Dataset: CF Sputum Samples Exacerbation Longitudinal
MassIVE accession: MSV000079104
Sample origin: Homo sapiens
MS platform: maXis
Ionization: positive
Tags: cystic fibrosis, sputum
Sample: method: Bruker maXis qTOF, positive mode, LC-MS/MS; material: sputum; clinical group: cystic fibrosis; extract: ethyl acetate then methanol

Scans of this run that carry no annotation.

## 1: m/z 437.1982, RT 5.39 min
153.0319:9 163.1145:7 173.0053:9 229.9961:7 232.9240:8 246.8772:9 257.1000:8 261.1655:11 268.1197:11 269.9281:8 293.8711:13 303.1194:15 304.1246:9 313.2167:8 320.3470:11 324.2415:11 325.2026:7 332.8448:11 334.3606:12 334.8703:9 336.9019:10 338.9138:9 356.3641:7 369.3671:9 379.1424:10 386.8619:12 389.8701:12 395.2050:9 397.9000:12 399.2230:8 401.8758:8 411.8836:7 413.1852:8 433.7303:9 435.0369:8 437.1971:100

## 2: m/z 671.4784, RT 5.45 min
120.0793:7 129.0742:7 129.1023:100 130.1084:8 141.1468:9 144.0773:9 186.1249:44 187.1291:12 198.1785:8 224.1780:7 225.1654:7 245.2008:7 258.1541:9 265.1235:8 315.1923:8 324.2809:7 335.9346:7 348.2395:8 391.2388:10 404.2517:17 437.1981:8 438.2182:8 453.3551:28 454.3475:13 493.8617:8 510.7887:9 523.3831:9 538.4482:11 548.4313:20 561.8036:10 566.4336:36 567.4382:15 606.7701:7 606.8044:7 653.4760:8 671.4810:63

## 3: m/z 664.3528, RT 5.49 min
101.0722:56 131.1195:25 133.0936:25 171.1075:24 187.1470:74 191.0958:26 198.1337:25 215.1400:100 216.1417:54 217.1480:29 248.1202:28 265.1300:27 315.2067:27 317.2272:23 343.2044:77 344.2264:24 345.2267:25 395.8581:27 449.0540:27 461.2864:22 462.2513:27 486.8765:31 515.7710:25 526.2860:25 559.7676:32 580.2698:30 603.1283:22 603.1722:27 604.2529:36 604.7961:28 606.6035:25 607.4125:28 611.5692:29 614.7429:25 645.0699:29 654.7502:29

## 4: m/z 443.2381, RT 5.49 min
120.0837:8 185.9043:9 232.9331:9 262.9342:14 312.1926:3 316.8764:9 317.1988:9 327.8819:10 329.8705:5 342.8199:13 342.8494:5 344.8570:5 351.2319:6 358.9046:6 362.8668:5 364.8941:4 370.8297:6 371.8690:8 380.8649:7 383.9004:6 385.2196:7 398.8414:5 399.1765:11 399.4219:4 410.8502:9 413.6829:4 419.6588:6 422.0431:6 441.0475:6 443.2366:100

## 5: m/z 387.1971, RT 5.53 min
98.9894:9 133.1050:11 147.1175:18 175.0179:100 176.0235:11 181.0273:17 182.0523:9 193.0257:10 193.0956:10 202.0468:10 217.0219:9 227.0531:11 231.0806:23 232.0847:12 235.9530:9 250.0960:9 260.9918:9 262.9245:9 275.0719:26 276.0660:11 287.8938:9 290.9037:9 291.0021:10 297.8970:9 300.8584:12 309.2388:11 319.9055:9 320.8852:10 330.3876:10 331.1312:37 332.1349:16 333.8768:10 334.8594:9 344.8718:10 350.0170:14 359.2553:9

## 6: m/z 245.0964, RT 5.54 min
111.0797:34 112.9903:42 119.0869:36 123.0128:41 124.9954:87 130.9965:33 134.9413:50 135.0828:100 143.1019:49 145.0008:36 149.1011:48 150.0479:33 154.0430:36 155.0004:36 158.9927:36 169.0130:52 169.0570:42 178.0587:53 180.1266:35 183.9557:39 186.9151:39 191.0243:41 191.9193:58 191.9827:38 198.9666:35 200.9478:48 201.0067:42 203.0182:39 203.9153:52 209.9329:37 212.9193:42 221.9356:52 227.0658:43 230.9312:43 239.9346:51 240.9314:58

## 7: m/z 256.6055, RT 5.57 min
103.0498:46 107.0847:76 119.0869:36 121.0255:35 122.0347:34 125.0987:35 133.0675:87 134.0827:34 135.0829:100 140.9601:48 140.9898:32 143.0043:59 143.9960:38 149.0695:34 164.0538:38 169.0544:36 170.1949:35 178.0546:85 185.9069:35 198.9284:44 201.9534:39 204.9112:32 209.0457:34 212.9135:33 213.9165:33 215.0474:30 216.9297:30 220.9684:48 222.9431:31 229.9780:36 232.9301:34 233.9213:32 234.9430:56 246.1835:32 250.9276:41 252.9520:51

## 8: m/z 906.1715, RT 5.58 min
143.1209:24 209.1118:20 225.1296:18 229.1580:100 230.1561:18 242.1481:20 266.1160:19 299.1762:22 318.1779:24 342.2343:22 366.1421:18 386.2111:19 481.2979:17 499.2953:15 557.3077:23 600.3748:17 601.3310:16 613.1057:19 644.0341:18 698.4203:41 703.3467:15 704.4027:16 716.4067:23 717.7337:21 720.4020:19 726.8156:20 728.3939:20 781.7048:20 785.4264:17 787.4130:20 796.2165:23 803.2121:19 803.7819:20 806.7355:18 819.6467:17 862.1362:22

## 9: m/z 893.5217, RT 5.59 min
132.1081:15 229.1590:100 230.1617:15 235.9316:19 242.1656:21 261.1623:17 279.0846:15 293.1108:15 401.2616:18 416.2289:14 438.1849:14 456.2733:16 498.3877:15 549.8765:18 631.3743:15 640.3675:18 641.3600:16 691.8823:16 698.4144:26 699.4322:17 718.7204:16 732.7457:18 767.4257:17 775.6569:15 776.1836:25 782.8292:24 783.1577:16 786.6704:17 795.3368:19 796.8568:18 808.0532:20 842.8793:16 849.4500:15 852.0739:15 868.5146:28 870.5480:18

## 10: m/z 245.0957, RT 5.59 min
87.0191:18 91.0503:15 98.9768:75 105.0721:32 107.0852:100 110.9771:33 115.0282:22 119.0869:25 123.0393:19 123.9815:19 124.9869:16 128.9875:17 129.9961:15 133.0664:17 134.9391:16 135.0836:37 142.0373:15 144.0038:16 144.9865:17 145.9875:20 155.0064:20 158.9993:30 162.0056:17 169.0622:16 171.0033:22 176.9039:20 177.0124:18 177.0892:17 180.9262:15 188.9751:22 194.9142:20 195.9686:22 208.9306:16 212.9164:19 218.9701:17 240.9345:17

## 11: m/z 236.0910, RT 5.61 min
98.9755:49 100.9954:39 107.0873:100 107.1053:41 108.0951:56 109.0980:32 110.9748:54 120.9948:39 124.9964:43 125.9348:33 132.0326:35 135.0800:74 136.0881:38 140.1484:41 140.9878:65 141.0428:53 143.0090:38 144.9553:40 149.0379:53 155.0574:52 156.0453:50 163.9085:47 167.0086:50 170.9539:35 171.1153:47 174.0146:47 177.0601:44 188.0733:34 191.9468:40 193.9481:48 194.9085:34 198.9192:38 207.9967:33 213.9456:40 214.0184:41 233.0455:33

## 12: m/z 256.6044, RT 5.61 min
107.0866:30 108.0901:20 112.9957:15 119.0877:18 123.0437:12 126.0354:12 128.1038:12 131.9618:12 132.0326:11 135.0818:100 136.9938:16 140.0683:11 140.9672:11 140.9861:16 148.0507:12 158.0155:11 159.0012:11 169.0542:12 174.8952:12 178.0625:12 179.9504:12 181.0574:11 181.0761:13 185.0126:19 206.0323:11 209.9675:15 212.9309:11 215.0182:11 216.0818:14 223.9188:12 233.0470:12 236.0893:13 242.9311:12 250.0236:12 251.0663:12 252.9534:15

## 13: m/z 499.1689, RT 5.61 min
98.9759:14 119.0869:18 124.9920:62 135.0778:15 136.9974:14 143.0031:43 152.8842:15 161.0975:15 167.0009:14 170.9978:14 185.0145:51 209.0370:14 215.0343:18 233.0536:35 235.0710:20 249.9355:17 251.0605:41 259.0674:33 265.0810:19 269.0695:17 277.0797:23 283.0886:19 294.0827:16 295.0849:28 324.3813:14 342.0907:16 361.9575:14 365.0934:39 365.6815:17 394.0348:19 437.1996:100 438.2031:25 453.1621:38 454.1630:15 471.1739:54 499.1740:18

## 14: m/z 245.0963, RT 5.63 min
105.0698:30 107.0851:100 110.9765:62 111.0230:33 123.0371:61 124.9941:28 127.0091:28 128.9886:33 133.0431:36 135.0797:84 136.9884:30 140.9885:34 143.0043:27 143.9994:52 151.0466:32 159.0005:28 163.0510:29 169.0467:31 171.0346:32 173.0158:45 174.0382:33 175.9126:30 176.9912:29 178.0658:38 179.9664:29 181.0761:30 185.0181:34 185.9016:31 187.9287:31 199.9363:35 200.9448:31 204.9368:27 206.9675:32 209.0485:42 230.9340:56 231.9258:28

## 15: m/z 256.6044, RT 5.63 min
98.9760:36 99.0468:44 107.0868:57 110.9748:71 115.0303:46 119.0825:100 124.9912:55 135.0835:92 147.0354:42 148.0426:46 155.0040:65 156.0503:42 169.0531:42 169.0907:44 185.0126:61 186.9832:45 191.0326:37 194.9117:36 195.1003:34 198.9254:55 199.9166:38 199.9560:44 200.0010:39 200.9286:34 206.8731:44 216.9312:46 221.9309:42 229.9207:42 230.9255:38 234.9513:44 235.9438:35 236.9492:71 240.9397:49 244.9422:38 252.0574:34 252.9524:92

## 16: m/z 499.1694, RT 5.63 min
98.9746:21 155.0061:23 161.0142:22 167.0395:23 185.0099:30 191.0389:45 198.0945:23 211.1342:23 221.0494:33 234.0614:25 240.0641:21 242.1656:23 245.0482:21 259.0631:43 269.0753:33 277.0789:42 292.9030:24 295.0868:20 306.0692:20 311.2299:27 313.1087:22 314.3872:25 317.9223:21 319.0917:42 328.8592:21 374.8762:23 397.8285:21 424.8320:24 431.7266:20 436.8362:22 437.1931:100 438.2068:38 453.0355:25 453.1603:47 457.2516:21 461.3163:30

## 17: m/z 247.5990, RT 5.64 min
96.0220:26 98.9763:22 105.0719:12 107.0867:65 108.0892:14 110.9769:21 114.0314:15 119.0940:13 124.0414:16 130.9987:12 131.0489:17 133.0420:15 133.0628:13 135.0830:100 136.0347:13 136.0510:12 140.0542:15 140.9891:22 145.0392:14 146.9992:14 152.9531:15 154.0479:18 155.0056:13 156.0453:14 169.0550:13 173.9359:13 174.9400:12 181.0715:15 186.1188:19 187.9396:12 188.1033:13 209.0513:15 212.9193:13 221.0394:22 233.0486:14 239.9377:13

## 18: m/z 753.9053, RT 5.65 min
92.0619:23 102.0542:21 104.0532:65 119.0489:19 120.0656:47 136.0772:100 187.1462:37 215.1401:39 231.1255:22 266.1615:19 267.1070:24 267.1187:23 283.1287:54 283.1604:24 295.1314:32 315.2087:29 325.1703:19 339.1889:18 343.2066:48 344.2142:25 414.1685:22 415.1823:18 430.2557:23 437.2011:26 438.1907:27 513.2444:20 602.2244:22 616.7528:21 620.0489:20 644.8424:22 657.7532:20 670.7300:21 682.7204:23 700.6417:22 701.2845:34 738.9217:20

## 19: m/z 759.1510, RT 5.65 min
101.0739:23 120.0619:22 129.0608:24 184.0715:54 187.1474:42 188.1470:29 204.1029:20 213.1633:24 215.1414:100 215.8215:25 216.1419:20 232.1714:21 253.0822:26 265.1170:24 267.8916:20 283.1422:34 305.1124:25 342.1643:20 343.1963:92 343.2549:45 344.2051:34 347.2227:24 396.1670:23 414.7725:28 437.1965:22 438.2192:24 441.7206:20 500.7586:22 548.8409:20 564.7936:28 623.2495:30 635.9182:24 645.2518:28 660.7681:32 718.2830:29 723.7284:22

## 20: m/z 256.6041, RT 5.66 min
91.0564:32 98.9735:24 101.9517:27 107.0862:85 119.0847:24 119.9986:29 121.0649:24 126.9912:24 133.0431:27 134.0343:32 135.0819:100 140.9847:26 141.0215:23 145.9682:25 148.0507:26 158.9268:24 158.9977:23 172.9634:27 176.9356:26 186.9260:27 197.9377:29 198.9189:50 200.9476:28 203.0256:28 203.0419:25 205.0138:24 209.9502:30 216.9326:27 230.9403:36 234.9374:56 234.9577:27 236.9414:39 247.1212:27 251.0631:25 252.9530:47 253.9568:24

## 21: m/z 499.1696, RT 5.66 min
185.0156:41 186.9859:23 193.9345:31 194.9058:24 201.0099:39 207.1050:24 209.0524:31 215.0695:32 231.0163:38 233.0489:38 235.9469:23 245.0544:23 247.0655:22 252.0574:23 254.0773:23 255.1189:23 269.0733:31 279.0580:26 283.0919:25 291.0517:26 293.1449:28 300.9723:26 307.0937:28 311.0909:22 313.1005:25 316.8799:28 323.2102:23 324.2522:23 325.9208:23 367.2892:27 393.8136:26 437.2061:100 438.2070:61 439.2057:36 441.4153:30 489.1847:23

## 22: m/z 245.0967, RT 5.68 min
96.0220:45 98.9744:18 101.9537:20 105.0739:17 107.0862:66 110.9765:33 114.0332:20 119.0868:34 124.9948:19 127.0396:20 134.0320:20 135.0819:100 140.9848:30 143.0043:17 143.9937:18 147.0016:29 147.9538:21 155.0023:22 160.0006:19 160.9947:23 162.9554:21 163.0459:23 178.0652:19 180.9048:23 180.9476:20 181.0708:18 191.0408:21 198.9189:20 201.9987:18 221.9220:18 221.9576:19 231.9288:24 233.0566:31 234.9666:26 236.8710:25 239.9399:45

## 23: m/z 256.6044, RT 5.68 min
98.9798:19 107.0851:100 110.9769:18 119.0837:19 124.9922:22 133.0431:18 134.0297:23 135.0814:59 138.0383:20 141.0428:20 143.0019:20 144.9601:18 147.0402:19 148.9213:19 152.9581:22 155.0029:19 156.0478:18 157.0214:19 158.9400:18 169.0518:22 171.0528:22 176.9383:21 177.0018:18 185.9315:21 191.0133:19 200.9281:21 200.9506:20 206.0323:20 207.0076:21 207.0305:19 209.0687:19 223.9188:27 230.9327:20 231.9324:19 234.9461:32 240.9376:36

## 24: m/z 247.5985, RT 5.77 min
98.9764:26 105.0322:14 107.0878:30 108.0924:12 111.0167:12 119.0903:11 123.0415:15 124.9935:22 126.9688:12 131.0436:12 134.0322:11 135.0822:100 136.0854:29 136.9937:18 141.0418:13 148.9893:12 150.0455:13 151.0515:13 153.0713:11 155.9161:11 156.0384:12 159.0004:19 169.0544:13 171.0268:11 171.0554:12 173.0132:17 178.0634:14 180.9503:14 184.9496:20 187.9069:14 200.9434:11 209.0470:11 209.9502:12 212.9193:13 220.9566:14 228.9289:13

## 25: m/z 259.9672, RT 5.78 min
106.9612:14 112.0445:14 123.1475:18 125.0564:17 132.0647:16 133.0683:17 134.0665:15 136.9346:14 142.9852:13 162.0107:16 164.9267:14 164.9804:13 176.0631:13 176.8933:13 183.0418:13 191.9441:14 193.0708:21 198.9238:19 199.9988:13 200.9308:41 211.0801:24 211.9244:14 212.9193:14 214.9278:15 216.9333:15 218.9442:14 219.9441:15 220.9388:14 222.9371:15 229.0735:13 230.9267:14 235.0795:16 236.9508:100 237.0824:13 253.0949:16 255.9588:15

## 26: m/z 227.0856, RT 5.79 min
98.9755:43 101.9516:73 105.0698:89 105.8833:40 107.0868:100 107.1053:39 110.9769:61 111.9834:37 114.0347:61 116.0036:39 132.0464:41 135.0816:61 136.0863:76 136.9951:43 140.9861:43 142.0230:44 142.9781:40 143.0019:73 144.0036:37 144.0486:51 149.9577:37 154.9998:37 155.9210:35 160.9864:39 164.9216:38 169.0518:54 179.9557:73 184.9733:41 185.0164:43 191.9427:43 198.9610:48 202.9190:38 203.1374:52 209.0457:45 210.9809:37 220.9891:39

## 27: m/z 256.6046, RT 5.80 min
105.0698:25 107.0866:44 110.9784:19 112.9928:16 125.1009:17 128.9837:15 135.0815:100 136.0878:17 140.9870:40 144.9170:17 147.0411:21 155.0003:38 156.0440:37 158.9279:19 165.0502:18 168.0545:19 169.0540:18 172.0877:19 176.9436:17 177.0892:16 178.0625:16 185.0146:24 199.9982:18 200.9263:15 203.0324:17 212.9309:18 216.9328:26 218.9335:26 220.9359:16 222.9520:17 226.9368:15 232.9321:26 234.9454:34 240.9530:16 241.0148:15 252.9530:15

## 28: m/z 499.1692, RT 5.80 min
124.9932:31 155.0020:30 156.0055:45 159.0008:20 163.0042:27 165.0137:21 167.0030:20 185.0152:100 191.0331:22 192.0406:25 198.9498:23 203.0230:31 206.0609:33 231.0202:31 233.0501:28 247.0665:31 249.0208:29 254.1218:23 265.0759:34 269.0749:39 275.0992:26 283.0876:27 292.0589:23 293.0773:36 311.0803:27 319.0864:45 337.0983:59 365.0927:87 371.8843:21 383.0996:32 437.1978:31 438.2038:25 453.1708:64 454.1900:38 471.1788:58 472.1714:24

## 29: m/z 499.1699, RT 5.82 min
98.9754:29 119.1021:37 140.9878:34 141.0925:30 142.9995:43 145.1063:34 155.0012:42 168.0106:27 186.9968:30 209.0512:27 215.0372:47 231.0217:55 233.0484:70 235.0690:49 249.0312:45 251.0609:52 253.0759:27 259.0677:38 265.0762:36 268.1132:30 269.0739:38 277.0834:40 288.0762:30 301.2970:30 319.0828:78 320.8745:33 325.1043:30 337.0964:37 365.0944:59 368.3809:31 373.9712:31 404.2371:32 420.8215:28 437.2019:75 453.1701:58 471.1748:100

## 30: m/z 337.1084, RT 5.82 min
107.0827:38 120.0815:34 133.0086:49 153.9862:53 171.9866:41 188.9970:38 202.9360:41 204.9739:42 208.9766:45 209.0543:48 210.9058:64 214.0242:42 214.9278:31 234.9117:42 236.9414:38 252.8986:44 252.9461:31 260.8729:36 262.0024:35 269.9215:38 274.8900:42 276.9130:54 291.9059:35 293.9052:33 294.9130:42 295.9080:34 296.9147:87 297.8970:36 299.9064:38 310.9139:31 311.9184:31 312.9257:100 320.9208:33 328.9206:34 331.2194:38 332.9247:47

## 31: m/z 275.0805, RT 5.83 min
96.0278:15 99.0468:14 107.0879:47 123.0371:13 124.0347:16 128.9906:12 134.0274:13 135.0811:100 136.9930:13 141.0357:12 142.0492:12 143.0400:13 149.0573:14 152.9503:14 156.0478:13 160.0444:21 163.0586:12 169.0523:24 171.0502:14 173.9332:12 181.0467:14 181.1083:15 184.9477:12 185.0118:24 191.0656:14 203.0247:24 207.0100:24 209.9530:14 210.9549:13 212.0316:13 233.9092:12 234.9330:13 234.9550:13 240.9438:14 250.9559:12 273.2037:34

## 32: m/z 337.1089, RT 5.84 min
107.0847:48 124.9896:39 134.9506:45 146.9413:31 147.0474:33 147.0860:36 155.0029:37 189.9723:43 191.0216:49 199.0592:32 206.9074:43 217.9758:39 234.9025:33 240.0056:33 240.8696:86 242.9256:100 249.0867:35 253.0537:35 257.8824:38 258.8768:33 261.9250:45 267.9177:35 270.9034:39 271.9230:43 276.8942:56 277.9046:33 278.9018:33 280.9280:47 294.9065:59 296.9099:39 306.9960:33 310.9268:36 311.0403:35 312.9133:66 318.8741:49 325.8705:41

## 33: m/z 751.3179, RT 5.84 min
159.0956:6 243.1359:7 249.1684:6 255.1253:6 257.0649:7 265.1235:7 276.1400:5 283.1522:7 301.1553:6 306.1597:8 337.1094:81 338.1125:29 338.1817:8 339.1095:6 339.2659:7 339.9150:6 358.1698:6 386.2202:5 392.8545:6 437.1976:100 438.1999:23 439.2115:12 506.0634:7 512.8193:6 522.0545:6 553.4618:6 571.1445:8 577.5117:6 617.2175:6 625.0444:6 635.7827:5 636.2394:7 636.2746:6 651.1295:5 677.0536:6 751.3174:6

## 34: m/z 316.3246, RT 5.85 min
104.9597:40 105.0361:42 106.0862:100 107.0868:38 110.9706:30 123.0128:38 125.9951:43 134.0297:40 134.9477:36 136.9765:32 139.0362:42 149.0598:36 149.1448:44 155.0054:36 158.9249:31 170.9669:32 173.0184:46 197.0064:32 198.9722:36 205.0024:36 207.9249:38 212.9243:35 222.8807:42 232.9341:44 243.1018:40 249.9166:34 252.9176:47 253.9061:36 255.9047:33 261.9154:32 276.9078:44 281.2198:39 291.9093:30 292.9200:34 294.9229:31 316.3254:45

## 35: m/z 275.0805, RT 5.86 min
98.9755:14 105.0719:15 107.0880:13 115.0602:15 119.0842:26 126.0264:16 127.0091:13 134.9460:29 135.0812:100 138.0313:17 140.9869:22 141.0351:21 143.0046:13 144.0032:15 146.0957:13 147.0378:14 149.0209:14 150.0455:14 160.0443:24 163.0561:14 168.9309:16 169.0533:28 173.0812:16 184.9450:14 197.9461:15 205.0280:15 207.0121:14 209.9530:15 214.9212:21 220.9566:16 230.9263:15 247.0344:14 253.9061:18 262.9342:13 272.2021:13 273.2116:25

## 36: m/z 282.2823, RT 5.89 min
101.9497:48 107.0827:100 112.0424:62 119.0891:46 125.0987:45 134.9460:31 136.9357:57 184.0178:56 187.8987:58 192.9132:39 193.0735:40 194.9085:35 198.8992:53 198.9329:35 199.9419:39 214.9190:55 224.9355:46 229.0825:32 230.0625:50 231.0930:48 231.9379:59 233.9640:17 236.0906:43 244.9111:51 250.1086:32 251.1231:36 251.9785:39 252.9113:60 255.1253:38 260.9124:66 266.2849:60 267.1071:35 267.2926:43 269.9215:71 271.0442:39 276.8913:27

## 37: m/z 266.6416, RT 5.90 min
93.0114:29 98.9755:28 107.0869:24 108.0921:28 112.9918:46 120.0248:24 125.0041:28 132.0418:28 134.0297:26 135.0796:100 136.0869:32 136.9346:29 136.9904:49 140.9858:25 141.0428:40 143.0077:22 147.0378:25 157.0488:26 159.0454:24 160.0484:45 163.0175:28 170.0625:32 170.9565:25 180.9561:23 186.0835:22 191.0436:24 194.9179:27 195.9407:23 200.9324:23 204.9312:23 205.0366:22 224.9505:24 229.0464:22 239.9501:27 242.9481:24 263.0826:24

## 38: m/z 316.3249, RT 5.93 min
102.0938:28 106.0880:38 107.1012:4 131.0056:5 135.0847:4 135.1171:4 140.9212:5 155.0054:6 162.9214:5 163.9544:4 180.9484:5 186.9260:5 205.0052:6 211.1040:5 222.8807:5 228.9349:4 243.1483:6 253.0189:5 254.2823:5 255.2860:5 261.9257:6 264.8967:5 268.9611:5 269.9310:5 272.2992:8 273.3130:6 276.8879:5 277.1430:5 281.0530:6 283.0986:6 296.9120:7 298.3152:30 299.3164:14 300.2063:5 308.9099:5 316.3239:100

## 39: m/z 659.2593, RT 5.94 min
119.0869:19 120.0771:24 209.9588:20 225.0370:25 232.9817:19 305.0081:19 325.1919:17 337.0298:19 343.1479:17 416.2939:24 437.1898:19 438.2016:21 446.8215:23 446.8552:19 462.8607:19 464.8195:23 476.8157:27 479.1942:100 480.1911:48 486.7579:23 486.8106:17 497.2043:92 498.2061:36 499.7170:20 512.8058:17 521.1594:19 522.2910:24 539.7914:23 542.9588:17 543.1257:21 557.9610:19 572.8008:26 588.7864:20 612.2535:17 613.1254:26 656.4472:21

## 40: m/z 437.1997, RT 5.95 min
128.0295:6 129.0426:6 135.0223:7 144.0247:7 149.0112:7 166.0395:8 166.1020:7 168.0364:6 175.0426:9 180.1186:7 200.9224:6 216.9838:7 220.9477:7 229.0907:10 259.0975:6 268.2696:8 273.1551:7 279.9197:6 280.9162:6 283.0450:6 289.1221:6 303.1234:40 304.1210:17 314.9733:6 316.8480:8 322.9240:7 332.2315:6 339.8453:7 345.2267:6 349.0905:8 349.8867:9 350.8796:7 360.8679:7 365.3733:7 368.8777:8 437.1992:100
